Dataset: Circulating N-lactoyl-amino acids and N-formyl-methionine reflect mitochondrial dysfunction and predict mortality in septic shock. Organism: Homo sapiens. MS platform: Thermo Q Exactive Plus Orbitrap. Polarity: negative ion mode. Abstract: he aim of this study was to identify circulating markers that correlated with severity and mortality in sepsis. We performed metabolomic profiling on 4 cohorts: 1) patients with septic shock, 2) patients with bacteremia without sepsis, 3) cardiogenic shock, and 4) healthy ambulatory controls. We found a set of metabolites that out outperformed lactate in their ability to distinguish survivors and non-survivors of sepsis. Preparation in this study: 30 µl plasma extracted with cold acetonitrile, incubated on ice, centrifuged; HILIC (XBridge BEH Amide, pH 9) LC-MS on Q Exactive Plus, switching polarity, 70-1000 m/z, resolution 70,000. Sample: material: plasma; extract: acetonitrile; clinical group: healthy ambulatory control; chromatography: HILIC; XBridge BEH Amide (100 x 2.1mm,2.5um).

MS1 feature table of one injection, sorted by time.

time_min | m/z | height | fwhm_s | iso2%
6.91 | 693.083 | 2.7e4 | 12 | -
6.91 | 807.019 | 2.4e4 | 10 | -
6.93 | 100.986 | 2.6e5 | 157 | -
6.93 | 190.933 | 1.0e5 | 12 | -
6.93 | 221.067 | 6.0e4 | 188 | -
6.93 | 343.978 | 4.8e4 | 19 | -
6.93 | 538.980 | 4.1e4 | 23 | -
6.93 | 100.010 | 3.3e4 | 50 | -
6.93 | 191.039 | 3.3e4 | 15 | -
6.93 | 111.005 | 2.7e4 | 5 | -
6.93 | 76.032 | 2.6e4 | 54 | -
6.93 | 130.999 | 2.5e4 | 15 | -
6.95 | 117.016 | 1.2e5 | 50 | -
6.95 | 373.003 | 6.8e4 | 50 | -
6.95 | 138.037 | 3.1e4 | 49 | -
6.95 | 123.048 | 2.5e4 | 25 | -
6.95 | 84.009 | 2.5e4 | 180 | -
6.97 | 357.029 | 2.6e5 | 42 | -
6.97 | 143.916 | 1.1e5 | 70 | -
6.97 | 515.018 | 1.1e5 | 23 | -
6.97 | 503.162 | 7.5e4 | 8 | -
6.97 | 521.035 | 5.9e4 | 26 | -
6.97 | 563.183 | 5.9e4 | 7 | -
6.97 | 341.109 | 4.0e4 | 6 | -
6.97 | 81.991 | 3.2e4 | 17 | -
6.97 | 159.030 | 2.8e4 | 146 | -
6.97 | 590.006 | 2.6e4 | 22 | -
6.99 | 342.000 | 6.9e5 | 29 | -
6.99 | 142.020 | 4.1e5 | 6 | -
6.99 | 439.032 | 1.5e5 | 31 | -
6.99 | 160.025 | 3.1e4 | 17 | -
7.01 | 115.004 | 9.4e4 | 60 | -
7.01 | 270.943 | 5.6e4 | 66 | -
7.01 | 240.001 | 4.1e4 | 25 | -
7.01 | 300.005 | 4.0e4 | 20 | -
7.01 | 240.007 | 3.6e4 | 12 | -
7.03 | 203.068 | 1.5e5 | 48 | -
7.05 | 296.038 | 3.0e5 | 26 | 9
7.05 | 137.036 | 9.5e4 | 65 | -
7.05 | 343.004 | 7.0e4 | 31 | -
7.05 | 307.152 | 6.1e4 | 11 | -
7.05 | 313.172 | 5.2e4 | 11 | -
7.05 | 118.942 | 4.9e4 | 59 | -
7.07 | 94.981 | 4.5e5 | 10 | -
7.07 | 151.984 | 5.5e4 | 18 | -
7.07 | 200.945 | 5.3e4 | 54 | -
7.07 | 410.987 | 4.8e4 | 66 | -
7.07 | 365.988 | 2.6e4 | 71 | -
7.10 | 120.012 | 2.0e5 | 19 | -
7.10 | 260.999 | 1.8e5 | 27 | -
7.10 | 141.023 | 5.9e4 | 42 | -
7.10 | 300.991 | 5.8e4 | 24 | -
7.10 | 368.976 | 4.4e4 | 63 | -
7.10 | 74.007 | 2.8e4 | 16 | -
7.12 | 195.051 | 2.2e5 | 106 | -
7.12 | 320.062 | 1.2e5 | 6 | -
7.12 | 455.007 | 8.8e4 | 69 | -
7.12 | 175.072 | 7.7e4 | 101 | -
7.12 | 345.015 | 6.3e4 | 65 | -
7.12 | 537.010 | 2.7e4 | 48 | -
7.12 | 191.034 | 2.6e4 | 10 | -
7.12 | 450.980 | 2.6e4 | 26 | -
7.14 | 286.974 | 1.1e5 | 65 | -
7.14 | 146.046 | 1.1e5 | 126 | -
7.14 | 154.012 | 3.5e4 | 61 | -
7.14 | 240.015 | 3.0e4 | 23 | -
7.16 | 135.030 | 3.6e5 | 126 | -
7.16 | 204.971 | 2.1e5 | 69 | -
7.16 | 144.976 | 4.7e4 | 78 | -
7.16 | 352.946 | 4.0e4 | 62 | -
7.16 | 176.044 | 3.5e4 | 62 | -
7.16 | 273.891 | 3.5e4 | 56 | -
7.16 | 434.949 | 3.0e4 | 38 | -
7.16 | 286.917 | 3.0e4 | 55 | -
7.16 | 349.089 | 2.9e4 | 6 | -
7.16 | 77.016 | 2.7e4 | 11 | -
7.18 | 104.036 | 6.6e4 | 95 | -
7.18 | 295.005 | 4.5e4 | 64 | -
7.18 | 188.939 | 2.8e4 | 64 | -
7.20 | 202.120 | 3.1e4 | 18 | -
7.22 | 107.046 | 1.2e5 | 90 | -
7.22 | 83.014 | 2.5e4 | 117 | -
7.24 | 181.010 | 5.8e5 | 80 | -
7.24 | 132.030 | 5.2e5 | 136 | -
7.24 | 147.030 | 4.3e5 | 127 | -
7.24 | 91.030 | 2.2e5 | 15 | -
7.24 | 328.985 | 1.2e5 | 66 | -
7.24 | 305.023 | 7.7e4 | 69 | -
7.24 | 190.931 | 3.8e4 | 14 | -
7.24 | 168.078 | 3.4e4 | 49 | -
7.24 | 236.065 | 2.7e4 | 65 | -
7.24 | 384.951 | 2.6e4 | 61 | -
7.26 | 246.981 | 3.0e5 | 69 | -
7.26 | 368.059 | 5.7e4 | 15 | -
7.26 | 164.978 | 4.9e4 | 72 | -
7.26 | 204.913 | 4.5e4 | 64 | -
7.29 | 470.970 | 4.4e4 | 61 | -
7.29 | 476.989 | 2.8e4 | 63 | -
7.29 | 368.919 | 2.7e4 | 60 | -
7.29 | 426.961 | 2.7e4 | 61 | -
